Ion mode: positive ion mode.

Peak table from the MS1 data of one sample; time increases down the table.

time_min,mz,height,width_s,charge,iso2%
15.65,496.489,8.8e1,13,-,-
15.65,512.528,8.6e1,6,-,-
15.65,113.018,7.8e1,19,-,-
15.65,542.566,4.2e1,4,-,-
15.65,146.988,3.6e1,10,-,-
15.65,142.992,3.3e1,9,-,-
15.66,551.545,8.7e1,5,-,-
15.66,384.349,8.4e1,9,-,-
15.66,546.507,7.9e1,8,-,-
15.66,561.527,5.3e1,5,-,-
15.66,523.515,4.9e1,4,-,-
15.66,483.466,3.3e1,5,-,-
15.66,533.477,3.1e1,5,-,-
15.66,505.496,1.8e1,4,-,-
15.67,534.510,1.1e2,15,-,-
15.67,597.628,4.0e1,3,-,-
15.67,476.440,2.8e1,5,-,-
15.67,716.644,1.6e1,5,-,-
15.68,661.656,6.2e1,7,-,-
15.69,678.686,7.9e1,5,-,-
15.69,702.691,5.9e1,7,-,-
15.69,103.954,2.2e1,9,-,-
15.69,447.260,7.9e1,15,-,-
15.69,619.602,7.8e1,3,-,-
15.69,658.635,6.8e1,6,-,-
15.69,633.612,6.5e1,7,-,-
15.69,637.632,5.1e1,3,-,-
15.69,653.675,4.2e1,3,-,-
15.70,574.542,1.2e2,28,-,-
15.70,632.618,1.1e2,5,-,-
15.70,676.671,7.2e1,7,-,-
15.70,115.970,3.8e1,5,-,-
15.71,638.652,8.7e1,6,-,-
15.71,508.498,8.5e1,5,-,-
15.71,605.591,7.8e1,10,-,-
15.71,506.267,7.4e1,5,-,-
15.71,506.471,6.3e1,6,-,-
15.71,688.678,6.2e1,5,1,-
15.71,137.967,2.0e1,10,-,-
15.72,512.519,9.4e1,20,1,-
